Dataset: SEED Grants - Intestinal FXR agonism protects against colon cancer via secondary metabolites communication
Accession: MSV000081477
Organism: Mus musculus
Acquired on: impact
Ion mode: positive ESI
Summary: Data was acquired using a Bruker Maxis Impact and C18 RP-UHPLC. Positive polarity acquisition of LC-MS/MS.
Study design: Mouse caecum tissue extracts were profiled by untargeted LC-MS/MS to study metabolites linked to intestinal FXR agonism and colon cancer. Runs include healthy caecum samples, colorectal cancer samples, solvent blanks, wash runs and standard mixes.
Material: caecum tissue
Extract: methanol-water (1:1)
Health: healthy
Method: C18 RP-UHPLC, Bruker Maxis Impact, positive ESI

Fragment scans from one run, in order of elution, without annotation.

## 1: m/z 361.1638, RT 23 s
| m/z | rel. int. |
|---|---|
| 86.0969 | 449 |
| 87.0993 | 66 |
| 99.0443 | 56 |
| 113.0356 | 124 |
| 132.1011 | 999 |
| 133.1034 | 81 |
| 152.0605 | 38 |
| 156.0391 | 51 |
| 211.0452 | 31 |
| 317.1205 | 32 |

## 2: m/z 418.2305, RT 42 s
| m/z | rel. int. |
|---|---|
| 110.0689 | 139 |
| 124.0374 | 233 |
| 126.0906 | 90 |
| 141.0674 | 100 |
| 145.0571 | 92 |
| 167.0596 | 93 |
| 170.0443 | 259 |
| 187.0706 | 413 |
| 187.1448 | 999 |
| 188.1500 | 163 |
| 204.0967 | 227 |
| 215.1392 | 260 |
| 267.9884 | 92 |
| 402.1777 | 90 |

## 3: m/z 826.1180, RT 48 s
| m/z | rel. int. |
|---|---|
| 188.0703 | 286 |
| 189.0732 | 36 |
| 205.0970 | 77 |
| 622.0283 | 999 |
| 623.0314 | 134 |

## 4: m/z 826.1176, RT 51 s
| m/z | rel. int. |
|---|---|
| 188.0706 | 300 |
| 189.0744 | 37 |
| 205.0975 | 80 |
| 622.0287 | 999 |
| 623.0313 | 140 |

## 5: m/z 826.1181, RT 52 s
| m/z | rel. int. |
|---|---|
| 188.0704 | 302 |
| 189.0735 | 34 |
| 205.0966 | 78 |
| 622.0290 | 999 |
| 623.0320 | 125 |

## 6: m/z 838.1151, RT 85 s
| m/z | rel. int. |
|---|---|
| 144.0804 | 118 |
| 217.0983 | 345 |
| 348.0204 | 62 |
| 427.1516 | 43 |
| 483.1769 | 36 |
| 526.0890 | 40 |
| 535.2510 | 50 |
| 540.0186 | 49 |
| 612.8607 | 39 |
| 622.0305 | 999 |
| 622.8670 | 41 |
| 623.0341 | 115 |
| 624.0344 | 48 |
| 729.7589 | 39 |

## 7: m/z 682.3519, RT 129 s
| m/z | rel. int. |
|---|---|
| 110.0711 | 49 |
| 384.1918 | 31 |
| 409.2361 | 36 |
| 437.2196 | 41 |
| 540.0032 | 57 |
| 552.2607 | 40 |
| 622.0302 | 999 |
| 623.0314 | 101 |
| 682.3501 | 155 |

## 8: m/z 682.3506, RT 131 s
| m/z | rel. int. |
|---|---|
| 110.0740 | 69 |
| 252.1072 | 53 |
| 296.1323 | 35 |
| 383.2049 | 50 |
| 409.2148 | 100 |
| 437.2123 | 66 |
| 475.9978 | 39 |
| 506.2252 | 39 |
| 540.0098 | 86 |
| 551.2596 | 78 |
| 569.2598 | 36 |
| 622.0291 | 999 |
| 623.0336 | 174 |
| 682.3548 | 155 |

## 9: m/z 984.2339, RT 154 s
| m/z | rel. int. |
|---|---|
| 363.2151 | 440 |
| 364.2225 | 92 |
| 550.5667 | 31 |
| 644.0123 | 999 |
| 645.0135 | 137 |

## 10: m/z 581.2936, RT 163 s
| m/z | rel. int. |
|---|---|
| 102.0904 | 121 |
| 116.0691 | 36 |
| 120.0677 | 30 |
| 184.1678 | 40 |
| 302.1981 | 35 |
| 441.3292 | 53 |
| 501.3347 | 999 |
| 502.3386 | 251 |
| 503.3404 | 67 |
| 504.3470 | 36 |
| 579.2926 | 35 |
| 581.2894 | 294 |

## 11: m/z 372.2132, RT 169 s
| m/z | rel. int. |
|---|---|
| 98.0973 | 229 |
| 99.1007 | 90 |
| 110.0679 | 73 |
| 112.1117 | 999 |
| 140.1451 | 94 |
| 196.1451 | 101 |
| 211.1793 | 519 |
| 230.1122 | 77 |
| 242.1183 | 80 |
| 254.9324 | 78 |
| 256.0592 | 70 |
| 262.0989 | 76 |
| 273.1456 | 331 |
| 370.2321 | 209 |

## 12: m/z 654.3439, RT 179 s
| m/z | rel. int. |
|---|---|
| 141.0641 | 98 |
| 155.0807 | 179 |
| 175.0968 | 80 |
| 187.0722 | 145 |
| 195.1148 | 90 |
| 212.1409 | 313 |
| 231.0908 | 80 |
| 284.1241 | 260 |
| 369.2057 | 121 |
| 378.1768 | 85 |
| 415.2181 | 999 |
| 416.2239 | 285 |
| 417.2297 | 95 |
| 424.2289 | 97 |

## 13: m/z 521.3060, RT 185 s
| m/z | rel. int. |
|---|---|
| 86.0972 | 506 |
| 157.0961 | 489 |
| 157.1318 | 756 |
| 169.1314 | 999 |
| 175.1182 | 397 |
| 185.1284 | 774 |
| 187.1431 | 477 |
| 197.1289 | 365 |
| 215.1367 | 371 |
| 280.1675 | 294 |
| 343.1724 | 416 |
| 360.2020 | 387 |
| 385.7255 | 413 |
| 473.2811 | 249 |

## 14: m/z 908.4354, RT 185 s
| m/z | rel. int. |
|---|---|
| 228.1335 | 88 |
| 229.1173 | 97 |
| 233.1278 | 114 |
| 246.1447 | 249 |
| 261.1253 | 115 |
| 286.1023 | 87 |
| 304.1138 | 61 |
| 385.1696 | 90 |
| 389.1805 | 226 |
| 390.1816 | 124 |
| 506.2603 | 999 |
| 507.2645 | 252 |
| 508.2636 | 56 |
| 908.4312 | 274 |

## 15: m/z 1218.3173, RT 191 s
| m/z | rel. int. |
|---|---|
| 408.0534 | 999 |
| 409.0567 | 229 |
| 410.0549 | 59 |
| 552.0954 | 267 |
| 553.1006 | 97 |
| 570.1045 | 72 |
| 714.1479 | 214 |
| 715.1486 | 64 |
| 876.1999 | 268 |
| 877.2029 | 135 |
| 1038.2512 | 231 |
| 1039.2540 | 110 |
| 1056.2646 | 59 |
| 1218.3197 | 374 |

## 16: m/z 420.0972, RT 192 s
| m/z | rel. int. |
|---|---|
| 110.0612 | 112 |
| 120.0798 | 117 |
| 146.0954 | 556 |
| 149.0111 | 104 |
| 161.0090 | 130 |
| 167.0224 | 129 |
| 192.0455 | 217 |
| 200.0414 | 105 |
| 246.1645 | 103 |
| 348.0856 | 999 |
| 349.0901 | 170 |
| 374.0657 | 491 |
| 390.0420 | 229 |
| 408.0536 | 376 |

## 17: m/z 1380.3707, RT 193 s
| m/z | rel. int. |
|---|---|
| 390.0442 | 120 |
| 408.0537 | 711 |
| 409.0537 | 124 |
| 552.0942 | 462 |
| 553.1013 | 181 |
| 714.1497 | 527 |
| 715.1467 | 155 |
| 876.1995 | 999 |
| 877.2031 | 427 |
| 878.2033 | 137 |
| 1038.2542 | 485 |
| 1039.2560 | 246 |
| 1200.3069 | 157 |
| 1380.3717 | 393 |

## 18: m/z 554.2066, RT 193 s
| m/z | rel. int. |
|---|---|
| 182.0955 | 129 |
| 183.1024 | 999 |
| 184.1066 | 167 |
| 390.0444 | 34 |

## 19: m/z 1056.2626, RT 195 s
| m/z | rel. int. |
|---|---|
| 390.0429 | 104 |
| 408.0535 | 999 |
| 409.0566 | 190 |
| 410.0504 | 54 |
| 552.0966 | 243 |
| 553.0997 | 55 |
| 714.1509 | 186 |
| 876.2025 | 172 |
| 877.2029 | 82 |
| 894.2145 | 146 |
| 895.2090 | 61 |
| 896.2242 | 105 |
| 1038.2544 | 52 |
| 1056.2660 | 410 |

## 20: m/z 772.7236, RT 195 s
| m/z | rel. int. |
|---|---|
| 147.0633 | 86 |
| 163.0599 | 104 |
| 183.0873 | 164 |
| 348.0901 | 61 |
| 390.0450 | 999 |
| 391.0467 | 207 |
| 408.0509 | 328 |
| 409.0590 | 70 |
| 534.0874 | 101 |
| 552.0971 | 235 |
| 553.1016 | 148 |
| 714.1453 | 375 |
| 715.1614 | 86 |
| 747.1920 | 73 |

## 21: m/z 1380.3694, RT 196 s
| m/z | rel. int. |
|---|---|
| 390.0435 | 217 |
| 408.0541 | 93 |
| 534.0856 | 183 |
| 552.0954 | 199 |
| 714.1485 | 999 |
| 715.1520 | 349 |
| 716.1498 | 123 |
| 876.1996 | 643 |
| 877.2064 | 248 |
| 878.2079 | 123 |
| 1038.2534 | 303 |
| 1039.2540 | 131 |
| 1200.3046 | 120 |
| 1380.3693 | 437 |

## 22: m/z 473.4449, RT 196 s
| m/z | rel. int. |
|---|---|
| 170.0332 | 107 |
| 191.0422 | 131 |
| 192.0462 | 264 |
| 200.0461 | 132 |
| 242.0527 | 111 |
| 272.0645 | 197 |
| 273.0712 | 142 |
| 348.0860 | 487 |
| 349.0864 | 104 |
| 374.0632 | 334 |
| 390.0425 | 999 |
| 391.0467 | 191 |
| 392.0421 | 80 |
| 408.0511 | 212 |

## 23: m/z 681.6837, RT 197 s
| m/z | rel. int. |
|---|---|
| 97.0302 | 115 |
| 127.0377 | 243 |
| 145.0490 | 169 |
| 273.0745 | 100 |
| 348.0878 | 104 |
| 374.0653 | 286 |
| 390.0415 | 999 |
| 391.0479 | 269 |
| 408.0543 | 343 |
| 474.0646 | 189 |
| 534.0837 | 156 |
| 552.0993 | 660 |
| 553.0978 | 234 |
| 622.0297 | 772 |

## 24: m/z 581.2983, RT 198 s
| m/z | rel. int. |
|---|---|
| 112.0876 | 58 |
| 120.0802 | 644 |
| 121.0830 | 69 |
| 225.1707 | 135 |
| 265.1547 | 227 |
| 269.1611 | 57 |
| 270.1907 | 63 |
| 283.1570 | 82 |
| 296.1222 | 55 |
| 313.2344 | 140 |
| 340.6713 | 85 |
| 368.1944 | 109 |
| 385.2189 | 999 |
| 386.2222 | 196 |

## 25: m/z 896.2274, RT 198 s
| m/z | rel. int. |
|---|---|
| 348.0883 | 120 |
| 374.0684 | 38 |
| 390.0430 | 99 |
| 408.0537 | 999 |
| 409.0553 | 214 |
| 410.0561 | 73 |
| 552.0948 | 170 |
| 553.1014 | 45 |
| 570.1072 | 32 |
| 714.1469 | 42 |
| 734.1735 | 348 |
| 735.1779 | 111 |
| 736.1793 | 40 |
| 896.2261 | 523 |

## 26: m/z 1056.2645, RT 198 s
| m/z | rel. int. |
|---|---|
| 348.0887 | 81 |
| 390.0453 | 153 |
| 408.0530 | 999 |
| 409.0573 | 197 |
| 552.0947 | 388 |
| 553.0984 | 117 |
| 570.1047 | 79 |
| 714.1484 | 368 |
| 715.1515 | 128 |
| 876.1992 | 603 |
| 877.2025 | 212 |
| 878.2026 | 87 |
| 1038.2562 | 129 |
| 1056.2640 | 642 |

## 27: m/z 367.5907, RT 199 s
| m/z | rel. int. |
|---|---|
| 85.0294 | 74 |
| 98.9730 | 65 |
| 142.9993 | 124 |
| 170.9990 | 85 |
| 183.1056 | 74 |
| 197.1181 | 153 |
| 219.0148 | 87 |
| 239.0397 | 91 |
| 247.1555 | 64 |
| 319.1768 | 76 |
| 320.0710 | 61 |
| 348.0873 | 999 |
| 349.0865 | 231 |
| 350.0913 | 85 |

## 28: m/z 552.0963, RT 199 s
| m/z | rel. int. |
|---|---|
| 182.0955 | 102 |
| 183.1024 | 999 |
| 184.1052 | 110 |
| 390.0470 | 35 |

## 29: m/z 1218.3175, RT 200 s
| m/z | rel. int. |
|---|---|
| 390.0443 | 284 |
| 408.0561 | 168 |
| 534.0862 | 261 |
| 535.0916 | 73 |
| 552.0947 | 381 |
| 714.1480 | 999 |
| 715.1564 | 279 |
| 716.1488 | 114 |
| 876.1985 | 573 |
| 877.1971 | 260 |
| 878.2132 | 84 |
| 1038.2552 | 195 |
| 1039.2523 | 122 |
| 1218.3175 | 440 |

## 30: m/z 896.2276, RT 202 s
| m/z | rel. int. |
|---|---|
| 348.0878 | 135 |
| 374.0665 | 93 |
| 390.0432 | 254 |
| 391.0454 | 55 |
| 408.0533 | 999 |
| 409.0551 | 206 |
| 552.0951 | 380 |
| 553.0989 | 101 |
| 714.1476 | 145 |
| 734.1748 | 387 |
| 735.1780 | 154 |
| 736.1741 | 50 |
| 894.2146 | 57 |
| 896.2265 | 674 |

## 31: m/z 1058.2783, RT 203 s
| m/z | rel. int. |
|---|---|
| 390.0435 | 380 |
| 391.0467 | 74 |
| 408.0537 | 144 |
| 534.0847 | 262 |
| 535.0911 | 89 |
| 552.0940 | 284 |
| 553.0962 | 91 |
| 714.1475 | 999 |
| 715.1522 | 401 |
| 716.1528 | 118 |
| 876.2000 | 390 |
| 877.2061 | 158 |
| 1056.2628 | 91 |
| 1058.2786 | 629 |

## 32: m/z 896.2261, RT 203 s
| m/z | rel. int. |
|---|---|
| 348.0871 | 143 |
| 374.0624 | 132 |
| 390.0425 | 391 |
| 391.0446 | 115 |
| 408.0535 | 999 |
| 409.0560 | 256 |
| 410.0499 | 69 |
| 552.0969 | 498 |
| 553.0996 | 157 |
| 714.1421 | 139 |
| 734.1746 | 440 |
| 735.1782 | 170 |
| 736.1683 | 50 |
| 896.2276 | 624 |

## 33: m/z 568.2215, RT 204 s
| m/z | rel. int. |
|---|---|
| 183.1023 | 35 |
| 196.1120 | 125 |
| 197.1181 | 999 |
| 198.1214 | 150 |

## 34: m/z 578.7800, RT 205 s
| m/z | rel. int. |
|---|---|
| 120.0817 | 142 |
| 136.0746 | 263 |
| 171.0773 | 111 |
| 183.1017 | 999 |
| 201.1230 | 298 |
| 217.1183 | 496 |
| 272.0638 | 145 |
| 283.1452 | 134 |
| 286.1053 | 213 |
| 297.1090 | 133 |
| 311.1405 | 112 |
| 390.0418 | 240 |
| 408.0508 | 147 |
| 552.0974 | 120 |

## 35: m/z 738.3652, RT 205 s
| m/z | rel. int. |
|---|---|
| 348.0852 | 607 |
| 349.0865 | 393 |
| 374.0666 | 171 |
| 375.0737 | 257 |
| 390.0415 | 340 |
| 391.0522 | 168 |
| 408.0537 | 946 |
| 409.0556 | 999 |
| 410.0558 | 583 |
| 411.0539 | 154 |
| 415.2186 | 183 |
| 622.0347 | 154 |
| 735.1754 | 317 |
| 736.1800 | 242 |

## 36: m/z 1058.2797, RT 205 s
| m/z | rel. int. |
|---|---|
| 390.0447 | 375 |
| 408.0561 | 311 |
| 409.0483 | 168 |
| 534.0865 | 171 |
| 552.0952 | 553 |
| 714.1465 | 999 |
| 715.1609 | 241 |
| 716.1603 | 196 |
| 734.1688 | 170 |
| 876.1927 | 270 |
| 877.2117 | 138 |
| 896.2382 | 142 |
| 1056.2883 | 131 |
| 1058.2815 | 582 |

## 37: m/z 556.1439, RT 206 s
| m/z | rel. int. |
|---|---|
| 183.1021 | 376 |
| 184.1068 | 50 |
| 348.0862 | 613 |
| 349.0900 | 132 |
| 374.0658 | 235 |
| 375.0678 | 47 |
| 392.0763 | 999 |
| 393.0790 | 227 |
| 394.0786 | 30 |
| 556.1438 | 345 |

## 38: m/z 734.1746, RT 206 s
| m/z | rel. int. |
|---|---|
| 197.1179 | 54 |
| 249.1581 | 47 |
| 348.0880 | 362 |
| 349.0905 | 89 |
| 374.0672 | 98 |
| 375.0699 | 43 |
| 390.0416 | 198 |
| 391.0423 | 55 |
| 408.0540 | 999 |
| 409.0569 | 273 |
| 410.0577 | 64 |
| 552.0939 | 149 |
| 622.0431 | 41 |
| 734.1731 | 253 |

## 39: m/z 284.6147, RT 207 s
| m/z | rel. int. |
|---|---|
| 99.0626 | 107 |
| 120.0424 | 103 |
| 156.0801 | 63 |
| 168.0883 | 66 |
| 182.0959 | 123 |
| 183.1018 | 999 |
| 184.1044 | 124 |
| 196.1089 | 85 |
| 197.1183 | 643 |
| 198.1229 | 155 |
| 199.1287 | 91 |
| 200.1054 | 84 |
| 201.1114 | 60 |
| 215.1298 | 104 |

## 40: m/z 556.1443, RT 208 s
| m/z | rel. int. |
|---|---|
| 182.0951 | 45 |
| 183.1021 | 386 |
| 184.1068 | 72 |
| 348.0869 | 443 |
| 349.0913 | 119 |
| 374.0658 | 285 |
| 375.0717 | 49 |
| 392.0758 | 999 |
| 393.0803 | 206 |
| 556.1443 | 364 |

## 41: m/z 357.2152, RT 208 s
| m/z | rel. int. |
|---|---|
| 99.0460 | 248 |
| 123.1185 | 205 |
| 143.0932 | 127 |
| 144.0792 | 95 |
| 145.0506 | 228 |
| 159.0639 | 486 |
| 160.0643 | 87 |
| 183.1014 | 200 |
| 199.1386 | 91 |
| 202.1074 | 807 |
| 216.1227 | 999 |
| 227.0568 | 100 |
| 324.2146 | 222 |
| 341.2547 | 79 |

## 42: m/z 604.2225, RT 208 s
| m/z | rel. int. |
|---|---|
| 197.1186 | 202 |
| 201.1253 | 169 |
| 232.1118 | 213 |
| 233.1183 | 999 |
| 234.1195 | 173 |
| 235.1302 | 146 |
| 390.0446 | 270 |
| 391.0508 | 196 |
| 477.2520 | 175 |
| 478.2543 | 599 |
| 479.2637 | 284 |
| 522.2396 | 294 |
| 523.2497 | 139 |
| 604.2238 | 344 |

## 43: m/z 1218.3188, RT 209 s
| m/z | rel. int. |
|---|---|
| 390.0419 | 283 |
| 408.0535 | 489 |
| 545.1229 | 138 |
| 552.0980 | 639 |
| 553.1003 | 260 |
| 714.1516 | 999 |
| 715.1498 | 348 |
| 716.1559 | 169 |
| 876.2133 | 259 |
| 896.2272 | 295 |
| 897.2214 | 143 |
| 1038.2623 | 152 |
| 1200.2949 | 114 |
| 1218.3219 | 265 |

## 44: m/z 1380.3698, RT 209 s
| m/z | rel. int. |
|---|---|
| 390.0413 | 84 |
| 552.0970 | 506 |
| 553.1003 | 137 |
| 714.1503 | 999 |
| 715.1564 | 332 |
| 716.1480 | 107 |
| 876.2034 | 515 |
| 877.2029 | 257 |
| 878.2095 | 90 |
| 1038.2535 | 272 |
| 1039.2517 | 143 |
| 1200.3107 | 124 |
| 1201.3143 | 99 |
| 1380.3721 | 532 |

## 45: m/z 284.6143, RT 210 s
| m/z | rel. int. |
|---|---|
| 99.0628 | 189 |
| 120.0438 | 56 |
| 132.0426 | 45 |
| 148.0401 | 53 |
| 172.0388 | 57 |
| 182.0964 | 107 |
| 183.1027 | 999 |
| 184.1059 | 214 |
| 196.1097 | 78 |
| 197.1172 | 654 |
| 198.1199 | 142 |
| 200.1040 | 179 |
| 211.1331 | 48 |
| 219.1371 | 96 |

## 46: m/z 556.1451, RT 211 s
| m/z | rel. int. |
|---|---|
| 348.0865 | 617 |
| 349.0891 | 138 |
| 374.0644 | 274 |
| 375.0675 | 68 |
| 392.0763 | 999 |
| 393.0787 | 201 |
| 556.1439 | 380 |

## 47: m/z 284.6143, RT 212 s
| m/z | rel. int. |
|---|---|
| 98.0544 | 58 |
| 99.0612 | 43 |
| 129.0790 | 50 |
| 151.0848 | 42 |
| 182.0951 | 151 |
| 183.1035 | 625 |
| 184.1072 | 96 |
| 185.1056 | 88 |
| 196.1109 | 158 |
| 197.1175 | 999 |
| 198.1237 | 100 |
| 210.0922 | 53 |
| 211.1351 | 145 |
| 214.1240 | 77 |

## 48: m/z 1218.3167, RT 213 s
| m/z | rel. int. |
|---|---|
| 390.0428 | 125 |
| 552.0967 | 632 |
| 553.0988 | 138 |
| 554.0897 | 55 |
| 714.1508 | 999 |
| 715.1523 | 390 |
| 716.1547 | 110 |
| 876.2004 | 500 |
| 877.2037 | 189 |
| 878.1991 | 63 |
| 1038.2531 | 186 |
| 1039.2642 | 110 |
| 1200.3064 | 64 |
| 1218.3175 | 410 |

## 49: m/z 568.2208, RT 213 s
| m/z | rel. int. |
|---|---|
| 196.1113 | 101 |
| 197.1181 | 999 |
| 198.1210 | 138 |

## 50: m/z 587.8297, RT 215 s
| m/z | rel. int. |
|---|---|
| 183.1034 | 64 |
| 187.1470 | 63 |
| 196.1150 | 88 |
| 197.1185 | 999 |
| 198.1215 | 155 |
| 211.1329 | 162 |
| 212.1356 | 63 |
| 213.1219 | 44 |
| 213.1528 | 48 |
| 344.1208 | 67 |
| 390.0442 | 68 |
| 392.0807 | 38 |
| 457.2047 | 40 |
| 558.0178 | 70 |

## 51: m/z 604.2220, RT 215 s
| m/z | rel. int. |
|---|---|
| 197.1178 | 363 |
| 210.1270 | 163 |
| 211.1340 | 999 |
| 233.1190 | 434 |
| 234.1220 | 138 |
| 235.1287 | 135 |
| 390.0469 | 145 |
| 475.2327 | 125 |
| 476.2416 | 220 |
| 477.2431 | 124 |
| 478.2603 | 159 |
| 520.2276 | 114 |
| 522.2447 | 127 |
| 584.1932 | 124 |

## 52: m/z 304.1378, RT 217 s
| m/z | rel. int. |
|---|---|
| 120.0788 | 31 |
| 146.0603 | 65 |
| 155.0840 | 39 |
| 181.0851 | 64 |
| 182.0947 | 121 |
| 183.1017 | 200 |
| 196.1120 | 142 |
| 197.1180 | 999 |
| 198.1205 | 156 |
| 211.1368 | 71 |
| 228.1378 | 61 |
| 230.1164 | 43 |
| 246.1495 | 35 |

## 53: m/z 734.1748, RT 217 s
| m/z | rel. int. |
|---|---|
| 348.0864 | 128 |
| 349.0896 | 39 |
| 374.0653 | 93 |
| 390.0429 | 999 |
| 391.0461 | 227 |
| 392.0431 | 61 |
| 408.0535 | 267 |
| 409.0577 | 58 |
| 534.0853 | 181 |
| 535.0879 | 54 |
| 552.0960 | 157 |
| 553.0989 | 48 |
| 734.1741 | 337 |

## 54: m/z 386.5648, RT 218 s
| m/z | rel. int. |
|---|---|
| 110.0679 | 533 |
| 116.9875 | 425 |
| 120.0831 | 528 |
| 121.1020 | 441 |
| 134.9989 | 411 |
| 153.0053 | 547 |
| 173.0132 | 693 |
| 183.0978 | 747 |
| 184.1044 | 471 |
| 197.1206 | 439 |
| 239.0400 | 901 |
| 257.0528 | 999 |
| 324.2201 | 436 |
| 346.0519 | 593 |

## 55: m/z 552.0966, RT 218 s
| m/z | rel. int. |
|---|---|
| 120.0842 | 37 |
| 182.0956 | 156 |
| 183.1023 | 999 |
| 184.1060 | 213 |
| 197.1155 | 66 |
| 213.1234 | 41 |
| 348.0845 | 196 |
| 349.1187 | 35 |
| 374.0675 | 239 |
| 390.0449 | 183 |
| 392.0759 | 102 |
| 396.1824 | 49 |
| 410.2339 | 43 |
| 552.0957 | 86 |

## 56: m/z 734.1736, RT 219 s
| m/z | rel. int. |
|---|---|
| 183.1014 | 182 |
| 348.0817 | 161 |
| 349.0887 | 54 |
| 374.0689 | 163 |
| 390.0430 | 999 |
| 391.0482 | 160 |
| 408.0531 | 449 |
| 409.0540 | 114 |
| 534.0827 | 148 |
| 535.0899 | 61 |
| 552.0978 | 192 |
| 553.0948 | 50 |
| 622.0262 | 96 |
| 734.1749 | 394 |

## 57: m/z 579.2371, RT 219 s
| m/z | rel. int. |
|---|---|
| 182.0954 | 88 |
| 183.1021 | 999 |
| 184.1043 | 113 |
| 197.1175 | 56 |
| 210.1272 | 64 |
| 211.1341 | 790 |
| 212.1381 | 135 |

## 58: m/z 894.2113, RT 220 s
| m/z | rel. int. |
|---|---|
| 374.0683 | 57 |
| 390.0425 | 439 |
| 391.0438 | 119 |
| 408.0513 | 87 |
| 534.0855 | 103 |
| 552.0961 | 999 |
| 553.0984 | 244 |
| 554.1055 | 63 |
| 696.1396 | 66 |
| 714.1487 | 685 |
| 715.1494 | 282 |
| 716.1527 | 59 |
| 876.2044 | 100 |
| 894.2122 | 550 |

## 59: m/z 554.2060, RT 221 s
| m/z | rel. int. |
|---|---|
| 182.0965 | 131 |
| 183.1025 | 999 |
| 184.1060 | 158 |
| 410.2316 | 42 |

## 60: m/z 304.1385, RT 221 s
| m/z | rel. int. |
|---|---|
| 105.0734 | 43 |
| 145.1017 | 63 |
| 146.0585 | 135 |
| 175.1124 | 139 |
| 182.0942 | 145 |
| 183.1021 | 292 |
| 184.1077 | 100 |
| 196.1108 | 240 |
| 197.1173 | 999 |
| 198.1219 | 171 |
| 212.1294 | 50 |
| 228.1375 | 68 |
| 229.1418 | 49 |
| 234.1284 | 44 |

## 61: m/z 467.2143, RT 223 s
| m/z | rel. int. |
|---|---|
| 121.1042 | 108 |
| 183.1004 | 143 |
| 185.1304 | 91 |
| 197.1199 | 134 |
| 249.1651 | 80 |
| 275.1291 | 77 |
| 281.2224 | 100 |
| 282.1233 | 77 |
| 347.0771 | 102 |
| 393.0872 | 79 |
| 446.1237 | 84 |
| 464.1321 | 217 |
| 465.1324 | 238 |
| 467.2156 | 999 |

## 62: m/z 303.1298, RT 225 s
| m/z | rel. int. |
|---|---|
| 146.0592 | 84 |
| 155.0831 | 31 |
| 172.0365 | 39 |
| 181.0857 | 33 |
| 182.0948 | 97 |
| 183.1019 | 203 |
| 196.1108 | 162 |
| 197.1182 | 999 |
| 198.1219 | 192 |
| 211.1334 | 77 |
| 228.1387 | 89 |

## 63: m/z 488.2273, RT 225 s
| m/z | rel. int. |
|---|---|
| 182.0961 | 103 |
| 183.1022 | 999 |
| 184.1063 | 157 |

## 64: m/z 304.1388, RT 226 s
| m/z | rel. int. |
|---|---|
| 99.0629 | 39 |
| 146.0596 | 88 |
| 182.0945 | 105 |
| 183.1016 | 151 |
| 196.1116 | 136 |
| 197.1182 | 999 |
| 198.1213 | 138 |
| 211.1350 | 32 |
| 228.1382 | 70 |

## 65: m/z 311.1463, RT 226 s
| m/z | rel. int. |
|---|---|
| 98.0570 | 73 |
| 106.0688 | 131 |
| 182.0940 | 49 |
| 183.1034 | 348 |
| 196.1115 | 123 |
| 197.1184 | 864 |
| 198.1222 | 174 |
| 210.1283 | 196 |
| 211.1330 | 999 |
| 212.1358 | 119 |
| 225.1505 | 124 |
| 228.1428 | 67 |
| 230.1176 | 86 |
| 234.1257 | 63 |

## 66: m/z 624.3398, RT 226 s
| m/z | rel. int. |
|---|---|
| 475.9926 | 32 |
| 477.9893 | 48 |
| 540.0057 | 137 |
| 558.0186 | 35 |
| 622.0278 | 999 |

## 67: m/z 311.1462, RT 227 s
| m/z | rel. int. |
|---|---|
| 108.0430 | 225 |
| 145.0853 | 78 |
| 146.0596 | 76 |
| 156.0120 | 103 |
| 156.0778 | 370 |
| 157.0812 | 102 |
| 173.0581 | 94 |
| 183.1028 | 320 |
| 196.1149 | 163 |
| 197.1182 | 743 |
| 198.1238 | 115 |
| 210.1247 | 199 |
| 211.1345 | 999 |
| 212.1358 | 91 |

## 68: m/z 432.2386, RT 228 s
| m/z | rel. int. |
|---|---|
| 148.0767 | 39 |
| 177.0848 | 30 |
| 182.0963 | 192 |
| 183.1021 | 999 |
| 184.1070 | 135 |
| 193.0980 | 53 |
| 261.1632 | 49 |
| 263.1720 | 33 |
| 308.1726 | 91 |

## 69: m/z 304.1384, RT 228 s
| m/z | rel. int. |
|---|---|
| 110.0746 | 42 |
| 122.0595 | 44 |
| 146.0594 | 45 |
| 166.0798 | 48 |
| 172.0389 | 85 |
| 181.0912 | 72 |
| 182.0753 | 52 |
| 182.0970 | 67 |
| 183.1035 | 366 |
| 184.1076 | 149 |
| 196.1097 | 83 |
| 197.1180 | 999 |
| 198.1215 | 135 |
| 211.1326 | 56 |

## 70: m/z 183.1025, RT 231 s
| m/z | rel. int. |
|---|---|
| 91.0568 | 33 |
| 128.0603 | 35 |
| 142.0779 | 38 |
| 143.0713 | 36 |
| 156.0946 | 43 |
| 165.0690 | 137 |
| 165.0982 | 32 |
| 166.0762 | 396 |
| 167.0749 | 156 |
| 168.0564 | 49 |
| 168.0827 | 132 |
| 180.0838 | 147 |
| 181.0860 | 654 |
| 183.1026 | 999 |

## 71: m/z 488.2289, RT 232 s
| m/z | rel. int. |
|---|---|
| 182.0965 | 113 |
| 183.1025 | 999 |
| 184.1060 | 123 |

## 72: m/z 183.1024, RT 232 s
| m/z | rel. int. |
|---|---|
| 115.0507 | 67 |
| 116.0587 | 74 |
| 117.0558 | 43 |
| 143.0733 | 69 |
| 152.0627 | 45 |
| 153.0662 | 39 |
| 165.0689 | 149 |
| 166.0762 | 842 |
| 167.0750 | 228 |
| 168.0686 | 86 |
| 169.0811 | 47 |
| 180.0784 | 126 |
| 181.0867 | 546 |
| 183.1020 | 999 |

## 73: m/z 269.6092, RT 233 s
| m/z | rel. int. |
|---|---|
| 119.0700 | 60 |
| 135.0649 | 48 |
| 166.0760 | 174 |
| 167.0829 | 126 |
| 168.0813 | 44 |
| 170.0976 | 59 |
| 182.0969 | 141 |
| 183.1019 | 999 |
| 184.1098 | 525 |
| 185.1129 | 112 |
| 198.0645 | 58 |
| 199.0746 | 501 |
| 200.0776 | 53 |
| 216.0988 | 73 |

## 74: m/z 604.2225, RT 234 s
| m/z | rel. int. |
|---|---|
| 183.1039 | 81 |
| 232.1115 | 82 |
| 233.1189 | 999 |
| 234.1251 | 350 |
| 235.1346 | 156 |
| 352.1929 | 209 |
| 460.2483 | 119 |
| 478.2588 | 592 |
| 479.2633 | 249 |
| 504.2398 | 96 |
| 506.2515 | 73 |
| 522.2503 | 248 |
| 586.2115 | 151 |
| 604.2221 | 366 |

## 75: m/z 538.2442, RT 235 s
| m/z | rel. int. |
|---|---|
| 183.1025 | 31 |
| 232.1120 | 23 |
| 233.1187 | 216 |
| 234.1256 | 444 |
| 235.1298 | 79 |
| 266.1160 | 46 |
| 395.1765 | 25 |
| 396.1811 | 239 |
| 397.1845 | 71 |
| 398.1884 | 14 |
| 424.1771 | 97 |
| 425.1783 | 27 |
| 538.2443 | 999 |

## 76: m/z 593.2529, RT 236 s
| m/z | rel. int. |
|---|---|
| 183.1040 | 49 |
| 196.1121 | 147 |
| 197.1178 | 999 |
| 198.1210 | 143 |
| 225.1134 | 47 |

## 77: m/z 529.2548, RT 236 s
| m/z | rel. int. |
|---|---|
| 182.0962 | 93 |
| 183.1024 | 999 |
| 184.1054 | 169 |
| 195.1027 | 41 |
| 239.1182 | 32 |
| 240.1237 | 401 |
| 241.1291 | 50 |

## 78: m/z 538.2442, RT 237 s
| m/z | rel. int. |
|---|---|
| 183.1026 | 25 |
| 233.1190 | 196 |
| 234.1259 | 600 |
| 235.1310 | 129 |
| 266.1155 | 59 |
| 395.1753 | 57 |
| 396.1810 | 587 |
| 397.1841 | 162 |
| 398.1871 | 22 |
| 423.1690 | 23 |
| 424.1760 | 193 |
| 425.1788 | 56 |
| 538.2438 | 999 |

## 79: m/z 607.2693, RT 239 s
| m/z | rel. int. |
|---|---|
| 183.1010 | 142 |
| 196.1114 | 139 |
| 197.1160 | 444 |
| 210.1296 | 151 |
| 211.0992 | 96 |
| 211.1339 | 999 |
| 212.1358 | 173 |
| 221.1185 | 114 |
| 235.1297 | 480 |
| 299.1532 | 104 |
| 343.1632 | 87 |
| 345.1514 | 135 |
| 390.0473 | 105 |
| 509.2402 | 166 |

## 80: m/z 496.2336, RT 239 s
| m/z | rel. int. |
|---|---|
| 173.1316 | 54 |
| 184.0734 | 103 |
| 185.1041 | 37 |
| 196.1131 | 375 |
| 197.1176 | 999 |
| 201.1257 | 46 |
| 210.1288 | 82 |
| 211.1363 | 86 |
| 219.1348 | 45 |
| 234.1269 | 160 |
| 237.1452 | 37 |
| 390.0450 | 57 |
| 442.1996 | 38 |
| 496.2295 | 293 |

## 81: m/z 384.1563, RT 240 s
| m/z | rel. int. |
|---|---|
| 146.0630 | 72 |
| 180.1030 | 188 |
| 181.0868 | 37 |
| 182.0959 | 80 |
| 183.1021 | 171 |
| 196.1113 | 116 |
| 197.1182 | 999 |
| 198.1203 | 198 |
| 211.1337 | 59 |
| 230.1540 | 41 |
| 232.1306 | 51 |
| 301.1543 | 79 |
| 339.1193 | 106 |
| 342.1698 | 60 |

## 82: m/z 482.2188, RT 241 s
| m/z | rel. int. |
|---|---|
| 145.1018 | 77 |
| 182.0992 | 165 |
| 183.1023 | 999 |
| 189.1102 | 69 |
| 197.1133 | 199 |
| 198.1218 | 75 |
| 225.1240 | 97 |
| 242.1045 | 88 |
| 248.0944 | 75 |
| 279.1203 | 70 |
| 315.1176 | 101 |
| 336.1707 | 72 |
| 433.7098 | 87 |
| 480.2828 | 98 |

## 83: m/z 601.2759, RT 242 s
| m/z | rel. int. |
|---|---|
| 182.0957 | 109 |
| 183.1023 | 999 |
| 184.1056 | 127 |
| 312.1461 | 182 |
| 584.2518 | 35 |

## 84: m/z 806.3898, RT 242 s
| m/z | rel. int. |
|---|---|
| 187.1447 | 263 |
| 215.1371 | 257 |
| 219.1479 | 283 |
| 227.0665 | 199 |
| 245.0765 | 999 |
| 247.1432 | 276 |
| 298.1409 | 200 |
| 326.1324 | 199 |
| 344.1445 | 817 |
| 457.2257 | 238 |
| 719.3715 | 217 |
| 773.3446 | 546 |
| 773.8445 | 482 |
| 774.3494 | 274 |

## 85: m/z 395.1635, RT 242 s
| m/z | rel. int. |
|---|---|
| 120.0800 | 195 |
| 121.1065 | 52 |
| 122.0634 | 49 |
| 130.0744 | 51 |
| 183.0998 | 246 |
| 197.1172 | 54 |
| 211.1369 | 105 |
| 230.1546 | 999 |
| 231.1515 | 111 |
| 232.1324 | 87 |
| 279.8025 | 64 |
| 310.1406 | 70 |
| 317.1364 | 60 |
| 380.0699 | 47 |

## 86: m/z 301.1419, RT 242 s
| m/z | rel. int. |
|---|---|
| 164.0710 | 32 |
| 181.0929 | 42 |
| 182.0972 | 175 |
| 183.1021 | 999 |
| 184.1069 | 128 |
| 196.1128 | 81 |
| 197.1184 | 162 |
| 224.1048 | 34 |

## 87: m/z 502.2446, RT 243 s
| m/z | rel. int. |
|---|---|
| 196.1117 | 105 |
| 197.1180 | 999 |
| 198.1215 | 137 |

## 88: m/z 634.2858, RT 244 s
| m/z | rel. int. |
|---|---|
| 182.0957 | 90 |
| 183.1026 | 868 |
| 184.1063 | 114 |
| 195.1022 | 62 |
| 206.0961 | 76 |
| 207.1029 | 677 |
| 224.1062 | 135 |
| 225.1129 | 999 |
| 226.1156 | 121 |
| 237.1148 | 98 |
| 249.1125 | 203 |
| 309.1340 | 94 |
| 345.1558 | 163 |
| 514.2473 | 102 |

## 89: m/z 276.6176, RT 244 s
| m/z | rel. int. |
|---|---|
| 169.0892 | 62 |
| 182.0966 | 151 |
| 183.1022 | 999 |
| 184.1075 | 147 |
| 196.1113 | 47 |
| 197.1180 | 309 |
| 198.1244 | 74 |
| 272.1436 | 51 |

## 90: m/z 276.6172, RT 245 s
| m/z | rel. int. |
|---|---|
| 119.0733 | 32 |
| 122.0629 | 34 |
| 181.0835 | 40 |
| 182.0959 | 209 |
| 183.1022 | 999 |
| 184.1068 | 177 |
| 197.1187 | 377 |
| 198.1237 | 63 |
| 200.1035 | 32 |

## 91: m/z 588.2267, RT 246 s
| m/z | rel. int. |
|---|---|
| 183.1029 | 173 |
| 211.1328 | 194 |
| 233.1183 | 611 |
| 234.1257 | 216 |
| 298.1306 | 265 |
| 298.1646 | 120 |
| 343.1662 | 976 |
| 344.1721 | 141 |
| 461.2591 | 142 |
| 462.2653 | 999 |
| 463.2716 | 238 |
| 506.2544 | 377 |
| 507.2603 | 131 |
| 588.2291 | 365 |
